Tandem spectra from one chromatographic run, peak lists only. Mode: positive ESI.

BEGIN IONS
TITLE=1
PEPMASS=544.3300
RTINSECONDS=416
86.0950 5
104.1041 52
146.9792 49
184.0709 100
185.0747 6
337.2723 5
339.2814 19
340.2832 5
441.2321 4
483.2406 9
485.2572 64
486.2607 14
487.2666 6
544.3331 12
END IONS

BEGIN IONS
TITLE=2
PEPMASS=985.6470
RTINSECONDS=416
104.1060 24
184.0700 21
496.3286 8
504.3377 7
518.3052 5
520.2715 4
520.3320 10
522.2899 7
522.3488 100
523.3534 25
524.3484 8
544.3281 5
END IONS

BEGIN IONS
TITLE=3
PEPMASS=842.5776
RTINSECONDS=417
104.1062 26
485.2574 32
486.2670 12
518.3143 8
542.3195 9
544.3317 100
545.3329 25
546.3438 8
END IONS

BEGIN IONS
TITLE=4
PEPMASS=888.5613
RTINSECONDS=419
104.1046 34
105.1083 7
106.1111 6
155.0821 6
485.2188 6
485.2592 18
542.3056 8
544.3303 100
545.3239 25
546.3462 6
594.3442 5
615.1858 6
627.5226 6
643.8235 6
END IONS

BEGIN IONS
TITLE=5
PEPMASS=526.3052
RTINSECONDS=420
95.0840 5
109.0993 5
184.0707 23
185.0730 7
267.2632 5
285.2727 9
341.2999 100
342.3025 22
354.2919 5
END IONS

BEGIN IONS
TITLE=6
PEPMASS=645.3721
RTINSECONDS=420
140.0635 18
152.0678 26
170.0781 13
188.0877 34
206.1039 5
220.0384 7
286.9854 12
294.0699 12
341.2988 100
342.3083 18
465.2331 6
542.3198 13
560.3282 14
561.3239 6
END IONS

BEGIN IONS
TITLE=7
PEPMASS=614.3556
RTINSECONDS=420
109.0973 7
155.0083 4
158.0789 8
176.0890 8
220.0301 20
267.2711 5
317.2039 9
341.3014 100
342.0588 4
342.3025 12
343.4004 4
END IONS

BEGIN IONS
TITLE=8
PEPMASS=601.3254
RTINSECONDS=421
95.0834 4
98.9829 5
155.0072 12
173.0173 7
261.0333 9
267.2585 6
341.2985 100
342.3007 30
END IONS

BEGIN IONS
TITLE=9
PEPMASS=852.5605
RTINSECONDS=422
104.1039 28
184.0692 8
337.2626 5
360.1851 5
473.2526 24
510.3489 4
530.3499 10
532.3251 100
533.3320 27
534.3338 5
END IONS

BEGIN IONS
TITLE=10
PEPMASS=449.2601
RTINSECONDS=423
81.0672 9
93.0687 8
95.0823 12
107.0847 17
112.9987 100
119.0824 9
135.1150 11
147.1184 12
161.1301 10
169.0237 100
187.0355 7
189.1621 8
337.2674 41
338.2703 12
END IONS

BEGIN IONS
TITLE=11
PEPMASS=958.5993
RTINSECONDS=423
104.0884 4
104.1035 13
184.0708 29
257.1166 4
339.2815 7
341.2914 4
341.3153 6
506.3535 4
508.3688 13
510.2797 4
510.3482 100
511.3490 35
END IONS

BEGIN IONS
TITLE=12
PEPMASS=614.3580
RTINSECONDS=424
122.0592 11
140.0688 27
158.0784 43
159.0814 4
176.0885 25
194.0998 5
220.0335 15
276.0545 5
294.0685 14
310.3010 5
341.2979 100
342.2985 10
343.3043 4
560.3092 7
END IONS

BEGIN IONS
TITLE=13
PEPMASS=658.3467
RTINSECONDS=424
120.0425 15
140.0665 5
158.0816 5
166.0486 100
167.0552 6
184.0580 55
202.0694 26
217.0762 6
220.0786 19
341.3024 68
342.3092 13
343.3115 8
477.2275 6
586.3170 5
END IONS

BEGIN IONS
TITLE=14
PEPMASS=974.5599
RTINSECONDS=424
184.0670 5
187.1332 4
341.2998 100
342.3030 23
343.3174 5
422.2719 4
496.3373 5
518.3016 4
522.3494 12
523.3569 4
526.3056 21
527.3149 8
END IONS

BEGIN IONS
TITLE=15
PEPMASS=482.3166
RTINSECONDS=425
95.0843 10
109.0995 7
123.1147 4
267.2643 7
285.2755 9
310.3054 12
341.2977 100
342.3043 23
END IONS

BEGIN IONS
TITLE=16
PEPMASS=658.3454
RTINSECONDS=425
120.0414 14
154.0483 8
155.0076 5
166.0212 6
166.0472 100
167.0550 6
184.0587 65
202.0690 23
220.0328 5
220.0540 5
220.0854 12
341.3012 68
342.3031 14
343.3144 6
END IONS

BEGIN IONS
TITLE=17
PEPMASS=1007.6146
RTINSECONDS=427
341.2988 100
342.3016 23
482.3159 45
483.3191 12
END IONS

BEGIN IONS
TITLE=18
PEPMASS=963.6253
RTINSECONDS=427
310.2989 4
341.2975 100
342.3020 38
343.3136 7
421.2761 6
482.3206 42
483.3126 7
483.3467 7
508.2924 6
511.3517 5
518.3114 6
526.3120 16
527.3089 10
END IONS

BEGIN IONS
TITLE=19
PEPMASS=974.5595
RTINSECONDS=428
88.0389 5
106.0479 20
184.0692 8
260.0493 12
341.2990 100
342.3037 27
354.2989 13
421.2624 34
508.2941 35
509.2916 9
509.3153 9
522.3422 6
526.3044 87
527.3088 26
END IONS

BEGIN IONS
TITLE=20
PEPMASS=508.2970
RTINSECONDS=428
88.0368 7
104.1051 30
125.0030 7
155.0078 20
166.0668 5
184.0710 100
185.0784 6
327.2829 7
END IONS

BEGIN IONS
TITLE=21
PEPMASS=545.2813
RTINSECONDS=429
104.1051 26
155.0069 5
184.0703 100
207.9946 31
341.2974 35
342.3047 10
421.2684 5
443.2455 22
461.2577 42
462.2564 8
477.2293 16
478.2297 6
485.2587 10
534.2475 5
END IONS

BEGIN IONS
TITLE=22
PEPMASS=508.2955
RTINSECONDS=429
82.1132 4
86.0901 4
104.1052 24
124.9937 6
131.0895 4
144.0783 4
155.0108 9
184.0702 100
283.9633 4
284.2919 4
308.2861 5
END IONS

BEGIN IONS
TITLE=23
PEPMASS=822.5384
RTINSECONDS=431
88.0382 8
106.0459 10
155.0082 13
173.0179 7
260.0523 9
341.3008 100
342.3027 16
354.2984 9
355.3015 7
421.2635 22
422.2764 10
508.2964 7
526.3093 24
527.3224 8
END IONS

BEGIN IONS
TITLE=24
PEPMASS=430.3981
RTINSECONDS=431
91.0525 5
112.9960 10
151.0107 4
169.0230 15
247.9689 4
319.2305 4
411.3193 5
428.3385 11
428.3829 50
430.3964 100
END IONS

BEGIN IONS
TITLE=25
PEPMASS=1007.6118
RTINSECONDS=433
184.0700 5
341.2969 23
342.3016 6
464.3039 17
465.3087 4
482.3127 100
483.3166 23
524.3596 7
526.3002 7
END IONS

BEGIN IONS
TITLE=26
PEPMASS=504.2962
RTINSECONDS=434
120.9637 12
164.0096 6
184.0674 12
194.9999 22
228.9752 5
308.9377 14
341.3008 46
342.2979 15
443.2469 16
444.2489 6
461.2547 100
462.2603 14
477.2235 10
478.2274 7
END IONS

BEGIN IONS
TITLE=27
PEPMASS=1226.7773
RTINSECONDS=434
464.3086 4
482.3121 100
483.3150 30
484.3182 5
963.6269 25
964.6199 10
965.6286 4
1007.6123 7
END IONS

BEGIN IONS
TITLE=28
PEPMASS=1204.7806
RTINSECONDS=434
482.3157 100
483.3198 30
963.6262 33
964.6313 18
965.6411 5
END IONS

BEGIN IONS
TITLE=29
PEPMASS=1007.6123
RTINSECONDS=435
184.0690 56
341.2969 28
342.3017 5
464.3043 16
465.3068 5
482.3142 95
483.3186 24
524.3603 100
525.3642 28
526.3026 6
526.3665 6
END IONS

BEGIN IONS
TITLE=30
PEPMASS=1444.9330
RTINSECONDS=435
482.3162 62
483.3193 17
524.3610 4
963.6206 100
964.6218 42
965.6238 15
END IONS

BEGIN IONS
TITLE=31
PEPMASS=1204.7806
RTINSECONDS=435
341.2888 4
465.3179 4
482.3126 100
483.3163 38
484.3199 9
963.6241 30
964.6249 31
965.5924 4
965.6371 5
966.6134 4
END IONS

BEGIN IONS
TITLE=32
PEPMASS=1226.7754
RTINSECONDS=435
482.3146 100
483.3152 28
484.3215 6
504.2964 6
524.3664 7
963.6393 19
964.6234 14
965.6163 5
END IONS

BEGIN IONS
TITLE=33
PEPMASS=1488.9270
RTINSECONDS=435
482.3175 26
483.3092 5
524.3591 100
525.3629 44
526.3694 7
963.6276 31
964.6240 14
1005.6753 23
1006.6703 10
1007.6219 12
END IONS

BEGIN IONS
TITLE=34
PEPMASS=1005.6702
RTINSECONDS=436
184.0700 61
341.2987 12
464.3055 7
482.3144 44
483.3204 8
524.3608 100
525.3638 29
526.3644 6
END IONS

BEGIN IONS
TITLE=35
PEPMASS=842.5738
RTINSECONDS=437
146.9789 10
184.0685 4
487.2690 34
488.2735 11
546.3427 100
547.3486 18
END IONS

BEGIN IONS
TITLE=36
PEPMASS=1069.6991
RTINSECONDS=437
184.0707 22
341.3013 5
487.2889 6
524.3621 20
525.3619 5
546.3425 100
547.3495 31
548.2792 14
548.3404 9
1069.7025 7
END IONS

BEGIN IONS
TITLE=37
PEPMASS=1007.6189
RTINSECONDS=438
184.0710 87
341.3016 20
342.3019 7
464.3054 13
482.2546 5
482.3182 100
483.2814 5
483.3226 32
524.3115 10
524.3676 90
525.3709 28
526.3692 10
546.3459 14
547.3512 6
END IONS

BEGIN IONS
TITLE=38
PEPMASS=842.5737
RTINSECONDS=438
84.0768 5
104.1045 8
146.9779 14
184.0721 4
198.1317 4
341.2989 9
442.2092 4
487.2744 40
488.2679 5
489.2861 5
546.3473 100
547.3568 27
548.2691 4
548.3531 5
END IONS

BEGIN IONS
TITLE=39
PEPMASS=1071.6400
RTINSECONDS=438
184.0696 11
488.2792 6
504.3100 5
524.3621 28
542.3296 6
544.3330 9
545.3356 8
546.2689 9
546.3458 100
547.3505 43
548.2897 59
549.2797 10
550.3008 9
747.3685 6
END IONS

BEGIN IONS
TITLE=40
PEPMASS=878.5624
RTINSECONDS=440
88.0387 10
106.0476 12
155.0065 9
184.0685 5
260.0478 8
341.2994 100
342.3041 15
354.2941 5
421.2667 31
422.2700 7
508.2931 17
509.2986 5
526.3078 39
527.3113 7
END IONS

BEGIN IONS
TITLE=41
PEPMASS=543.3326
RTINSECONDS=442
104.1040 51
146.9782 6
341.2957 6
487.2678 100
488.2741 4
506.3477 5
END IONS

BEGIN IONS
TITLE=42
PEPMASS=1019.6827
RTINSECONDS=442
104.1057 15
184.0694 17
479.3301 4
496.3282 57
497.3371 15
524.3564 100
525.3182 5
525.3660 25
526.3708 10
1019.6744 16
END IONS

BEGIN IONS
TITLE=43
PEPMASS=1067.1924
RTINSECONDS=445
104.1055 18
524.3611 61
525.3684 30
546.2927 8
546.3394 100
547.3444 42
627.4619 5
END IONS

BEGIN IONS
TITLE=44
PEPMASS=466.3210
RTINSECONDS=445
98.9828 4
155.0083 6
294.3096 100
295.3132 26
312.3192 18
END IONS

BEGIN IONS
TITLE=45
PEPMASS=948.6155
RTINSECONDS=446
104.1044 10
184.0703 18
524.3641 100
525.3676 23
526.3671 8
END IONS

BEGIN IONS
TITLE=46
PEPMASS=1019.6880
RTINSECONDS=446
104.1060 19
184.0675 32
466.3391 9
496.3322 61
497.3383 9
518.3134 7
522.3485 8
524.2866 13
524.3611 100
525.3679 22
526.3804 11
546.2679 8
546.3424 25
547.3436 15
END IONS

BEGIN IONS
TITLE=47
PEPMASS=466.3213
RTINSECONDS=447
155.0079 4
294.3106 100
295.3135 17
312.3202 20
END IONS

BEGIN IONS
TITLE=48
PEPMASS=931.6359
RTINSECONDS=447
274.1422 5
294.3210 6
295.3141 5
337.2694 10
338.2713 6
392.2823 5
448.3000 12
466.2479 5
466.3180 100
467.3233 18
468.3312 11
524.3667 7
546.3439 30
547.3393 9
END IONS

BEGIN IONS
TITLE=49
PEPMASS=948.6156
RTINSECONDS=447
104.1046 16
105.1107 4
184.0711 17
466.3009 5
482.3177 4
506.3631 7
524.3009 10
524.3623 100
525.3630 34
526.3641 9
546.3472 6
547.3521 4
598.2902 6
END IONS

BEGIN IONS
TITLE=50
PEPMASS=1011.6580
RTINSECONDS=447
104.1001 10
482.3056 5
487.2709 6
496.3271 8
524.2816 5
524.3589 15
525.3751 9
542.2922 8
544.3388 5
546.2535 4
546.3449 100
547.3451 45
574.2944 5
682.4169 4
END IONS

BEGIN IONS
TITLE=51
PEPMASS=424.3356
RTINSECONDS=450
85.0272 100
95.0838 15
105.0680 21
107.0845 8
109.1044 9
111.0816 10
112.9983 23
119.0823 9
133.0921 9
144.0992 39
147.1138 14
169.0227 17
313.2683 18
424.3346 69
END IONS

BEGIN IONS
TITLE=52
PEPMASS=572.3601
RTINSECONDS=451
104.1047 70
105.1028 6
109.0999 6
116.0671 8
146.9798 34
181.1588 6
182.0813 10
184.0691 10
211.0921 6
217.0765 8
367.3168 37
482.2075 6
513.2917 100
514.2883 33
END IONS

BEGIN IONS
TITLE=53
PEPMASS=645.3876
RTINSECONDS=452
95.0509 6
126.1382 5
165.0863 13
167.0880 4
187.1390 6
192.0876 5
199.0176 6
201.0312 4
469.1180 4
469.3575 100
470.3646 40
551.2303 5
551.3547 4
645.3962 16
END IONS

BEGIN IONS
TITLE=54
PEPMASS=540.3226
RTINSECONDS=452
79.0432 7
98.9825 20
104.1044 6
106.0407 6
131.9906 6
173.0216 19
184.0711 44
194.0781 6
214.9039 6
253.1109 6
281.2796 11
355.3134 100
356.3191 22
445.2585 6
END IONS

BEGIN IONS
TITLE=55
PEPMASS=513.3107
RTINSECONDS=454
98.9830 16
123.1175 4
155.0086 10
173.0200 4
341.3003 100
342.3044 20
343.3008 8
477.2956 5
END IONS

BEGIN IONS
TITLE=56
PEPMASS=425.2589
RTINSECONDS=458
85.0273 100
86.0290 6
93.0715 7
95.0843 11
105.0655 12
109.0957 9
112.9960 41
117.0695 8
125.0940 6
131.0043 8
144.0990 32
169.0219 7
175.1429 7
213.0341 6
END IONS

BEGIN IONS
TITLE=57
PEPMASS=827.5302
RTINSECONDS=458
425.1230 12
425.2272 93
425.2567 100
426.1676 4
426.2512 29
END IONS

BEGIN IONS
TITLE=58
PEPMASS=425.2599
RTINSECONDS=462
85.0249 11
94.0712 9
94.9862 7
105.0676 9
112.9698 7
112.9960 9
119.0833 10
131.1004 6
133.1041 12
144.1021 10
183.0414 9
197.1276 6
365.1815 7
425.2549 100
END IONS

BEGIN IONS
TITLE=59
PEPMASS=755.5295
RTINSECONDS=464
184.0709 23
377.2625 25
401.2623 100
402.2663 26
403.2675 4
END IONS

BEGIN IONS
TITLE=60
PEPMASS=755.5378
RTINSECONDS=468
184.0683 10
377.2574 35
378.2604 8
401.2566 100
402.2611 23
END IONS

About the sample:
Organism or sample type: Mus musculus
MS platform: maXis
Preparation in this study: Frozen tissue extracted with methanol-water (7:3), sulfadimethoxine internal standard; reverse phase C18 LC, ESI positive, maXis Impact HD QTOF.
Material: duodenum
Treatment: gavage of phenylalanocholic, leucocholic and tyrosocholic acid mix
Health: healthy
Extract: methanol-water (7:3)
Background: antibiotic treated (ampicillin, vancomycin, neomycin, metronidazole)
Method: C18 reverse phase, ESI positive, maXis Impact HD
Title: Antibiotic Mice All Tissue
